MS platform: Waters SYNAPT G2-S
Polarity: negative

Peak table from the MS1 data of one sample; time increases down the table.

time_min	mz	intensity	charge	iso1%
1.50	299.077	2.1e3	-	-
1.50	245.060	1.9e3	-	-
1.50	479.084	1.7e3	1	23
1.50	123.008	1.3e3	-	-
1.50	440.085	1.1e3	-	-
1.50	477.090	9.6e2	-	-
1.50	387.093	8.0e2	-	-
1.50	452.085	6.5e2	-	-
1.50	341.109	4.3e2	-	-
1.52	485.092	4.3e3	1	20
1.52	723.110	3.8e3	1	35
1.52	561.078	2.9e3	-	-
1.52	669.100	2.6e3	-	-
1.52	501.066	2.0e3	-	-
1.52	397.008	1.6e3	-	-
1.52	224.963	1.1e3	-	-
1.52	302.087	7.0e2	-	-
1.52	226.036	6.7e2	-	-
1.52	599.036	6.5e2	-	-
1.52	287.077	6.4e2	-	-
1.52	378.941	3.2e2	-	-
1.53	490.115	4.6e3	-	-
1.53	213.088	4.0e3	-	-
1.53	265.093	3.7e3	-	-
1.53	135.045	3.1e3	-	-
1.53	271.991	2.6e3	-	-
1.53	179.035	2.5e3	-	-
1.53	262.002	2.0e3	-	-
1.53	145.098	2.0e3	-	-
1.53	219.077	1.7e3	-	-
1.53	208.989	1.2e3	-	-
1.53	540.974	8.5e2	-	-
1.53	107.049	6.6e2	-	-
1.53	230.997	6.2e2	-	-
1.53	345.082	5.5e2	-	-
1.53	327.075	5.0e2	-	-
1.53	227.068	4.9e2	-	-
1.53	254.982	4.8e2	-	-
1.53	171.077	4.3e2	-	-
1.53	253.046	4.3e2	-	-
1.55	203.997	5.7e3	-	-
1.55	205.035	4.1e3	-	-
1.55	297.119	4.1e3	-	-
1.55	120.012	2.9e3	-	-
1.55	251.113	1.7e3	-	-
1.55	266.034	1.7e3	-	-
1.55	454.193	1.6e3	-	-
1.55	287.091	1.4e3	-	-
1.55	269.078	1.3e3	-	-
1.55	227.055	1.2e3	-	-
1.55	200.986	1.1e3	-	-
1.55	260.072	9.5e2	-	-
1.55	307.052	7.1e2	-	-
1.55	128.071	6.8e2	-	-
1.55	598.251	6.0e2	-	-
1.55	147.011	5.2e2	-	-
1.55	300.121	4.9e2	-	-
1.55	388.094	4.2e2	-	-
1.55	166.018	3.3e2	-	-
1.57	162.023	4.0e3	-	-
1.57	206.977	3.1e3	-	-
1.57	273.061	2.2e3	-	-
1.57	171.066	1.8e3	-	-
1.57	192.981	1.5e3	-	-
1.57	145.050	1.4e3	-	-
1.57	230.013	1.2e3	-	-
1.57	331.096	8.0e2	-	-
1.57	341.147	6.2e2	-	-
1.57	290.034	6.0e2	-	-
1.57	275.023	4.9e2	-	-
1.57	561.103	3.8e2	-	-
1.57	660.187	3.6e2	-	-
1.59	139.040	4.8e3	-	-
1.59	253.039	2.3e3	-	-
1.59	234.992	2.2e3	-	-
1.59	172.061	1.8e3	-	-
1.59	272.993	1.7e3	-	-
1.59	354.083	1.6e3	-	-
1.59	293.033	1.5e3	-	-
1.59	141.019	1.2e3	-	-
1.59	177.010	9.2e2	-	-
1.59	351.092	6.8e2	-	-
1.60	116.071	2.4e3	-	-
1.60	359.063	1.4e3	-	-
1.60	309.076	1.0e3	-	-
1.60	381.050	7.5e2	-	-
1.60	307.104	6.9e2	-	-
1.60	243.050	6.8e2	-	-
1.60	212.057	3.6e2	-	-
1.62	244.083	4.2e3	-	-
1.62	160.061	3.1e3	-	-
1.62	158.082	2.5e3	-	-
1.62	184.061	2.2e3	-	-
1.62	140.071	1.7e3	-	-
1.62	418.132	1.2e3	-	-
1.62	307.990	1.0e3	-	-
1.62	127.039	8.2e2	-	-
1.62	410.072	7.4e2	-	-
1.62	266.097	7.4e2	-	-
1.62	178.053	6.2e2	-	-
1.62	399.055	4.9e2	-	-
1.62	549.094	3.5e2	-	-
1.64	267.074	4.1e3	-	-
1.64	360.094	2.3e3	-	-
1.64	232.083	2.1e3	-	-
1.64	320.093	2.0e3	-	-
1.64	245.024	1.2e3	-	-
1.64	757.252	9.1e2	-	-
1.64	274.093	6.6e2	-	-
1.64	447.116	5.9e2	-	-
1.64	203.056	5.9e2	-	-
1.64	146.082	5.4e2	-	-
1.64	285.107	5.0e2	-	-
1.64	317.087	4.8e2	-	-
1.64	390.111	4.1e2	-	-
1.64	157.050	4.1e2	-	-
1.65	253.083	5.8e3	-	-
1.65	250.075	4.2e3	-	-
1.65	329.052	3.3e3	-	-
1.65	143.035	3.1e3	-	-
1.65	339.070	2.7e3	-	-
1.65	321.077	2.3e3	-	-
1.65	642.133	2.2e3	-	-
1.65	245.062	2.0e3	-	-
1.65	279.017	1.9e3	-	-
1.65	121.029	1.9e3	-	-
1.65	435.079	1.5e3	-	-
1.65	335.099	1.3e3	-	-
1.65	262.987	1.1e3	-	-
1.65	403.090	8.6e2	-	-
1.65	379.033	6.5e2	-	-
1.65	233.103	6.4e2	-	-
1.65	185.045	3.9e2	-	-
1.68	347.098	5.2e3	-	-
1.68	273.062	3.7e3	-	-
1.68	281.125	3.6e3	-	-
1.68	213.041	2.2e3	-	-
1.68	297.065	1.8e3	-	-
1.68	582.255	1.8e3	-	-
1.68	353.109	1.6e3	-	-
1.68	382.118	1.3e3	-	-
1.68	369.043	1.1e3	-	-
1.68	201.040	8.8e2	-	-
1.68	217.976	5.9e2	-	-
1.68	173.986	5.5e2	-	-
1.68	333.082	5.3e2	-	-
1.68	358.126	4.7e2	-	-
1.70	625.104	5.5e3	1	27
1.70	137.024	4.6e3	-	-
1.70	239.056	4.0e3	-	-
1.70	641.077	3.9e3	-	-
1.70	288.018	3.7e3	-	-
1.70	169.014	2.2e3	-	-
1.70	262.003	2.2e3	-	-
1.70	266.034	1.6e3	-	-
1.70	148.040	1.5e3	-	-
1.70	267.055	1.3e3	-	-
1.70	123.008	1.2e3	-	-
1.70	254.982	1.2e3	-	-
1.70	625.162	7.8e2	-	-
1.72	293.088	4.7e3	-	-
1.72	409.045	4.5e3	-	-
1.72	491.105	4.4e3	-	-
1.72	291.018	4.3e3	-	-
1.72	214.072	3.9e3	-	-
1.72	419.121	3.8e3	-	-
1.72	230.012	3.6e3	-	-
1.72	342.084	3.5e3	-	-
1.72	415.088	3.1e3	-	-
1.72	283.044	2.5e3	-	-
1.72	260.024	1.8e3	-	-
1.72	129.055	1.8e3	-	-
1.72	115.040	1.7e3	-	-
1.72	211.061	1.5e3	-	-
1.72	375.086	1.4e3	-	-
1.72	248.060	1.3e3	-	-
1.72	380.102	1.2e3	-	-
1.72	149.026	7.9e2	-	-
1.72	193.019	7.5e2	-	-
1.72	363.089	7.5e2	-	-
1.73	471.163	5.5e3	-	-
1.73	303.120	5.5e3	-	-
1.73	202.072	4.6e3	-	-
1.73	252.088	4.5e3	-	-
1.73	173.045	4.2e3	-	-
1.73	351.130	3.1e3	-	-
1.73	173.009	3.0e3	-	-
1.73	352.114	2.8e3	-	-
1.73	334.105	2.7e3	-	-
1.73	339.075	2.5e3	-	-
1.73	246.008	2.5e3	-	-
1.73	256.083	2.4e3	-	-
1.73	218.103	2.2e3	-	-
1.73	257.067	2.1e3	-	-
1.73	246.098	2.1e3	-	-
1.73	227.067	2.0e3	-	-
1.73	228.088	1.6e3	-	-
1.73	505.121	1.4e3	-	-
1.73	187.061	1.1e3	-	-
1.73	312.074	8.2e2	-	-
1.73	356.099	7.5e2	-	-
1.73	155.035	7.2e2	-	-
1.73	307.013	4.9e2	-	-
1.75	277.084	5.6e3	-	-
1.75	151.040	4.1e3	-	-
1.75	103.003	3.3e3	-	-
1.75	320.081	3.3e3	-	-
1.75	347.147	2.9e3	-	-
1.75	157.014	2.5e3	-	-
1.75	159.031	2.4e3	-	-
1.75	129.019	2.4e3	-	-
1.75	377.108	2.0e3	-	-
1.75	117.019	2.0e3	-	-
1.75	169.050	1.8e3	-	-
1.75	533.152	1.7e3	-	-
1.75	272.060	1.5e3	-	-
1.75	222.973	1.2e3	-	-
1.75	271.046	1.1e3	-	-
1.75	292.050	1.0e3	-	-
1.75	445.099	9.2e2	-	-
1.75	115.003	7.8e2	-	-
1.77	187.109	5.6e3	-	-
1.77	162.023	4.6e3	-	-
1.77	276.055	4.5e3	-	-
1.77	341.089	4.0e3	-	-
1.77	425.076	3.8e3	-	-
1.77	141.019	3.4e3	-	-
1.77	466.060	3.3e3	-	-
1.77	232.028	2.8e3	-	-
1.77	305.045	2.7e3	-	-
1.77	435.024	2.4e3	-	-
1.77	218.013	2.3e3	-	-
1.77	262.039	2.0e3	-	-
1.77	393.050	1.8e3	-	-
1.77	331.103	1.7e3	-	-
1.77	349.114	1.6e3	-	-
1.77	241.047	1.5e3	-	-
1.77	323.095	1.4e3	-	-
1.77	261.055	1.3e3	-	-
1.77	321.083	1.2e3	-	-
1.77	444.061	9.6e2	-	-
1.77	332.147	7.8e2	-	-
1.77	363.039	7.0e2	-	-
1.77	431.119	6.8e2	-	-
1.79	345.083	4.1e3	-	-
1.79	250.002	3.2e3	-	-
1.79	319.060	2.9e3	-	-
1.79	504.138	2.7e3	-	-
1.79	563.164	2.7e3	-	-
1.79	323.135	2.2e3	-	-
1.79	429.104	1.9e3	-	-
1.79	273.145	1.6e3	-	-
1.79	437.039	1.6e3	-	-
1.79	150.056	1.5e3	-	-
1.79	258.008	1.5e3	-	-
1.79	234.007	1.4e3	-	-
1.79	275.071	1.3e3	-	-
1.79	443.122	1.2e3	-	-
1.79	200.093	1.1e3	-	-
1.79	411.058	1.1e3	-	-
1.79	198.077	1.0e3	-	-
1.79	466.100	9.1e2	-	-
1.79	361.076	8.1e2	-	-
1.79	180.067	5.2e2	-	-
1.80	343.104	5.8e3	-	-
1.80	329.086	5.6e3	-	-
1.80	509.102	5.0e3	-	-
1.80	449.094	4.7e3	-	-
1.80	266.070	4.0e3	-	-
1.80	304.014	3.7e3	-	-
1.80	172.062	3.4e3	-	-
1.80	359.062	3.4e3	-	-
1.80	359.098	3.2e3	-	-
1.80	178.984	3.1e3	-	-
1.80	287.076	3.0e3	-	-
1.80	403.124	2.9e3	-	-
1.80	175.061	2.8e3	-	-
1.80	330.084	2.8e3	-	-
1.80	184.062	2.7e3	-	-
1.80	236.059	2.4e3	-	-
1.80	143.035	2.4e3	-	-
1.80	297.059	2.4e3	-	-
1.80	350.055	2.2e3	-	-
1.80	244.029	1.5e3	-	-
1.80	314.136	1.3e3	-	-
1.80	292.087	1.3e3	-	-
1.80	192.981	1.3e3	-	-
1.80	147.012	1.3e3	-	-
1.80	293.034	1.2e3	-	-
1.80	283.130	1.2e3	-	-
1.80	305.087	1.0e3	-	-
1.80	111.045	8.8e2	-	-
1.80	387.091	7.6e2	-	-
1.80	321.119	5.2e2	-	-
1.82	379.068	5.4e3	-	-
1.82	328.068	5.2e3	-	-
1.82	109.029	5.1e3	-	-
1.82	509.062	4.0e3	-	-
1.82	165.055	3.6e3	-	-
1.82	333.029	2.5e3	-	-
1.82	124.040	2.5e3	-	-
1.82	301.140	2.3e3	-	-
1.82	270.110	1.9e3	-	-
1.82	196.061	1.7e3	-	-
1.82	246.045	1.7e3	-	-
1.82	211.028	1.1e3	-	-
1.82	230.103	1.0e3	-	-
1.82	178.051	9.0e2	-	-
1.82	273.099	7.6e2	-	-
1.82	397.031	6.1e2	-	-
1.84	242.012	5.2e3	-	-
1.84	282.065	4.9e3	-	-
1.84	275.114	4.9e3	-	-
1.84	322.096	3.7e3	-	-
1.84	352.106	3.4e3	-	-
1.84	399.094	3.4e3	-	-
1.84	131.035	3.3e3	-	-
1.84	215.997	3.2e3	-	-
1.84	373.078	3.1e3	-	-
1.84	327.073	3.1e3	-	-
1.84	241.036	2.9e3	-	-
1.84	193.035	2.8e3	-	-
1.84	371.098	2.8e3	-	-
1.84	313.057	2.5e3	-	-
1.84	226.072	2.4e3	-	-
1.84	288.019	2.1e3	-	-
1.84	461.131	2.1e3	-	-
1.84	244.083	1.9e3	-	-
1.84	419.029	1.4e3	-	-
1.84	291.108	1.1e3	-	-
1.84	262.076	7.6e2	-	-
1.87	291.018	4.6e3	-	-
1.87	194.046	3.5e3	-	-
1.87	282.991	2.1e3	-	-
1.87	495.153	2.0e3	-	-
1.87	639.124	1.8e3	-	-
1.87	272.023	1.6e3	-	-
1.87	366.123	1.6e3	-	-
1.87	231.088	1.4e3	-	-
1.87	321.064	1.3e3	-	-
1.87	335.092	1.0e3	-	-
1.87	248.971	7.8e2	-	-
1.88	245.012	5.1e3	-	-
1.88	332.045	3.8e3	-	-
1.88	283.987	1.7e3	-	-
1.90	484.984	5.5e3	-	-
1.90	278.070	5.2e3	-	-
1.90	214.965	4.6e3	-	-
1.90	124.007	4.5e3	-	-
1.90	303.018	3.0e3	-	-
1.90	149.025	1.8e3	-	-
1.90	450.109	1.5e3	-	-
1.90	367.067	9.1e2	-	-
1.92	270.008	5.3e3	-	-
1.92	294.102	4.5e3	-	-
1.92	227.104	2.7e3	-	-
1.92	216.087	2.4e3	-	-
1.92	222.078	2.3e3	-	-
1.92	287.023	2.2e3	-	-
1.92	226.018	1.6e3	-	-
1.92	347.135	1.4e3	-	-
1.92	545.062	1.0e3	-	-
1.92	347.044	9.9e2	-	-
1.93	203.997	5.8e3	-	-
1.93	275.023	5.5e3	-	-
1.93	274.039	5.4e3	-	-
1.93	370.079	5.1e3	-	-
1.93	137.024	4.6e3	-	-
1.93	415.088	4.6e3	-	-
1.93	280.086	3.5e3	-	-
1.93	145.050	2.6e3	-	-
1.93	284.125	2.3e3	-	-
1.93	368.096	2.3e3	-	-
1.93	325.096	2.1e3	-	-
1.93	258.044	1.7e3	-	-
1.93	423.025	1.6e3	-	-
1.93	423.060	1.5e3	-	-
1.93	202.108	1.2e3	-	-
1.93	377.018	1.1e3	-	-
1.93	433.136	9.8e2	-	-
1.93	421.045	9.4e2	-	-
1.93	331.097	6.6e2	-	-
1.95	206.046	5.6e3	-	-
1.95	455.070	5.2e3	-	-
1.95	263.023	1.8e3	-	-
1.95	189.376	1.8e3	-	-
1.95	339.068	1.5e3	-	-
1.95	281.082	1.1e3	-	-
1.95	147.031	8.4e2	-	-
1.95	190.051	6.2e2	-	-
1.97	249.007	3.8e3	-	-
1.97	309.011	2.5e3	-	-
1.97	609.148	2.4e3	-	-
1.97	318.064	4.6e2	-	-
1.99	399.094	5.7e3	-	-
1.99	135.044	4.0e3	-	-
1.99	193.035	3.5e3	-	-
1.99	333.119	2.2e3	-	-
1.99	333.008	2.2e3	-	-
1.99	311.124	8.8e2	-	-
